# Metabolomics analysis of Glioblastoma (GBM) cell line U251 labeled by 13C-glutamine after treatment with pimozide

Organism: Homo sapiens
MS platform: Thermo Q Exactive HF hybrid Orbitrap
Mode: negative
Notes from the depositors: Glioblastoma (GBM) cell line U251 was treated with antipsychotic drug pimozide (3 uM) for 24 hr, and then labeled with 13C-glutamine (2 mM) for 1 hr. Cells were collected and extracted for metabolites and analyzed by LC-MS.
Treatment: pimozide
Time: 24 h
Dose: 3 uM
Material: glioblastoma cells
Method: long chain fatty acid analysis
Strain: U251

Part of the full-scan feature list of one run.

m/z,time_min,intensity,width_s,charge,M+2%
424.248,9.08,1.2e6,3,1,4
490.195,9.08,6.1e5,3,1,5
567.259,9.12,8.7e5,3,1,7
594.303,9.14,6.4e5,3,1,-
509.301,9.15,9.5e5,3,1,7
512.300,9.15,2.1e7,3,1,7
526.315,9.15,1.7e7,3,1,7
584.230,9.16,6.9e5,3,-,-
243.197,9.18,1.2e6,3,1,4
390.241,9.21,6.1e5,4,-,-
297.153,9.22,7.5e5,5,-,-
468.237,9.22,3.7e6,4,1,4
543.258,9.24,1.5e6,3,1,7
556.327,9.25,7.2e5,3,1,6
536.237,9.27,1.7e6,3,-,-
448.248,9.29,6.9e5,3,1,-
483.319,9.31,6.3e5,3,1,5
536.300,9.35,5.4e6,3,1,-
550.315,9.35,4.1e6,3,1,-
474.200,9.36,2.9e6,3,1,5
273.092,9.36,9.4e5,4,1,-
450.263,9.37,6.2e5,3,1,6
398.267,9.41,6.9e6,3,1,4
538.315,9.43,3.9e6,3,1,8
552.331,9.43,2.9e6,3,1,8
241.181,9.44,7.6e5,4,1,-
492.237,9.45,1.8e6,3,1,-
570.342,9.46,3.7e6,3,1,7
556.327,9.47,4.8e6,3,1,6
494.253,9.47,3.6e6,4,1,5
567.259,9.48,5.2e6,3,1,-
297.153,9.48,1.3e6,4,1,-
569.275,9.51,6.1e6,3,1,7
538.316,9.54,1.8e6,3,1,5
552.331,9.54,1.3e6,3,1,-
297.171,9.56,7.0e5,4,1,-
315.255,9.60,6.3e5,3,1,-
552.331,9.61,1.2e6,3,1,8
538.315,9.62,1.7e6,3,1,-
257.176,9.63,7.7e5,4,1,-
569.275,9.63,2.1e6,3,1,7
297.153,9.64,1.5e6,6,1,-
195.140,9.64,1.1e6,4,1,-
307.159,9.66,1.3e6,3,-,-
278.184,9.66,1.0e6,35,-,-
451.267,9.66,8.7e5,3,1,3
450.263,9.67,3.7e6,3,-,-
277.181,9.68,5.4e6,35,-,-
243.197,9.68,1.4e6,3,1,-
268.098,9.70,2.5e6,4,-,-
620.320,9.72,6.0e5,4,1,-
538.315,9.73,2.2e7,3,1,8
552.331,9.73,1.7e7,3,1,8
535.316,9.73,8.8e5,3,1,8
610.247,9.73,6.3e5,4,1,16
197.119,9.75,1.1e6,3,-,-
371.256,9.75,7.3e5,3,1,-
241.181,9.76,1.0e6,3,1,-
493.354,9.76,9.4e5,3,1,6
479.338,9.76,9.1e5,3,1,7
450.263,9.76,1.2e6,3,1,-
553.284,9.81,8.8e5,6,-,-
531.303,9.82,3.1e6,6,1,12
538.315,9.83,8.9e6,3,1,7
552.331,9.83,7.1e6,3,1,6
758.468,9.83,2.4e6,3,1,11
265.148,9.83,9.1e7,9,1,-
267.141,9.83,3.6e6,9,-,-
494.253,9.84,1.0e7,5,1,5
450.263,9.85,1.2e6,3,1,6
760.409,9.85,8.3e5,5,1,-
337.202,9.85,9.3e5,4,-,-
365.074,9.86,1.6e6,6,-,-
479.241,9.87,8.0e5,3,1,8
569.274,9.88,1.9e7,4,1,7
333.136,9.88,9.3e5,11,1,-
388.307,9.91,1.4e6,3,1,4
758.468,9.91,1.5e6,3,1,14
402.323,9.91,1.1e6,3,1,-
271.228,9.91,9.6e5,3,-,-
598.382,9.91,6.1e5,3,1,9
538.315,9.91,8.6e6,3,1,-
552.331,9.91,6.8e6,3,1,7
571.167,9.91,7.6e5,5,1,-
526.315,9.93,2.3e6,3,1,6
540.329,9.93,2.0e6,3,1,7
313.079,9.95,1.4e6,3,1,-
429.081,9.96,2.2e6,5,1,-
277.145,10.00,3.1e6,3,1,-
569.274,10.02,8.4e6,3,1,6
322.166,10.04,9.2e5,3,1,3
593.274,10.05,1.3e6,3,1,8
185.155,10.06,1.2e6,4,-,-
538.315,10.12,1.9e6,3,1,6
552.331,10.12,1.4e6,3,-,-
269.212,10.12,6.0e5,5,1,-
500.279,10.16,4.7e6,3,1,5
520.269,10.18,8.3e5,7,1,5
383.329,10.19,1.6e6,3,1,4
524.279,10.21,3.0e6,3,1,5
535.352,10.21,9.9e5,3,1,6
549.368,10.21,7.1e5,2,1,6
602.347,10.22,1.2e6,3,1,-
479.242,10.22,3.0e6,3,-,-
588.332,10.22,1.7e6,3,1,-
480.245,10.22,7.3e5,3,-,-
393.286,10.24,1.4e6,3,1,4
379.271,10.24,1.2e6,3,1,4
595.290,10.25,2.4e6,4,1,-
476.279,10.26,9.1e5,3,1,7
233.155,10.27,4.0e6,4,1,2
297.153,10.29,8.0e6,5,1,4
269.212,10.30,1.3e6,3,1,-
481.258,10.32,8.1e5,3,1,15
185.155,10.32,3.8e6,3,1,1
564.332,10.32,3.2e6,5,1,-
578.347,10.32,2.3e6,6,1,-
452.279,10.33,3.9e6,3,1,4
466.331,10.34,7.6e5,3,1,5
452.315,10.34,1.2e6,3,1,4
311.169,10.34,1.6e6,10,1,-
271.228,10.34,1.8e6,3,1,7
323.187,10.36,6.2e5,22,1,-
374.140,10.38,9.7e5,3,1,5
612.263,10.38,6.0e5,4,1,-
537.331,10.39,1.2e6,3,1,5
540.331,10.39,3.0e7,3,1,6
554.347,10.39,2.4e7,3,1,6
583.289,10.39,7.6e5,3,-,-
480.309,10.39,6.3e5,3,1,-
500.278,10.40,1.7e7,3,1,5
568.269,10.41,2.2e6,4,1,9
619.291,10.43,1.6e7,3,1,7
524.278,10.43,1.2e7,2,1,6
271.228,10.45,8.3e5,3,1,-
588.332,10.45,7.8e6,3,1,7
602.347,10.45,5.7e6,3,1,8
552.331,10.48,2.8e6,3,1,-
612.333,10.48,2.5e6,2,1,7
566.347,10.48,2.0e6,3,1,7
643.290,10.48,1.8e6,3,1,10
626.348,10.48,1.8e6,2,1,9
243.197,10.48,9.1e5,3,1,6
496.269,10.49,8.8e6,4,1,5
501.211,10.50,6.3e6,3,1,6
311.169,10.51,1.7e6,5,-,-
520.268,10.51,3.1e6,10,1,5
329.155,10.52,8.6e5,3,-,-
269.212,10.53,1.2e6,12,1,-
590.347,10.55,1.1e6,3,1,-
604.363,10.55,7.6e5,3,1,7
564.332,10.55,1.8e6,4,1,-
578.347,10.55,1.3e6,4,-,-
526.294,10.55,1.6e6,3,1,6
571.290,10.56,6.2e6,3,1,7
630.389,10.56,3.3e6,3,1,9
540.331,10.57,9.4e5,3,1,6
554.347,10.58,6.9e5,3,1,6
271.228,10.59,1.8e6,3,1,3
321.175,10.60,1.2e6,4,1,9
596.293,10.62,2.6e6,7,-,-
595.290,10.63,8.7e6,7,-,-
597.295,10.63,6.0e5,7,1,-
452.279,10.63,2.1e7,3,1,4
544.268,10.64,2.2e6,3,1,6
481.258,10.64,3.3e6,3,1,14
508.268,10.64,2.7e6,3,1,6
257.212,10.65,1.1e6,3,1,-
549.328,10.65,6.5e5,3,1,-
535.314,10.65,6.2e5,2,1,-
719.217,10.65,6.0e5,2,1,17
568.269,10.66,7.5e6,4,1,-
619.291,10.66,4.3e7,4,1,7
583.290,10.66,2.3e6,3,1,6
540.331,10.70,6.8e7,4,1,6
554.347,10.70,6.1e7,4,1,6
537.331,10.70,3.6e6,4,1,6
480.309,10.70,1.6e6,4,1,7
388.156,10.72,1.8e7,3,1,4
409.344,10.75,2.3e6,3,1,4
570.284,10.75,1.9e6,3,-,-
643.290,10.76,7.9e6,3,1,-
295.228,10.76,7.3e5,4,-,-
520.268,10.77,1.2e6,6,1,-
279.163,10.77,7.1e5,8,-,-
255.233,10.78,7.1e5,4,1,-
444.333,10.78,6.7e5,3,1,-
277.181,10.78,9.8e5,8,-,-
526.294,10.79,6.1e6,3,1,6
595.289,10.80,3.5e6,3,1,8
645.305,10.80,2.8e6,2,1,9
271.228,10.80,6.8e5,3,1,-
269.212,10.81,9.6e5,4,-,-
546.283,10.81,1.2e6,4,-,-
607.289,10.82,3.4e6,2,1,8
481.257,10.82,9.2e5,3,1,13
359.208,10.82,7.5e5,4,-,-
478.331,10.83,1.7e6,3,1,4
492.346,10.83,1.2e6,3,1,5
628.363,10.84,1.4e6,2,1,9
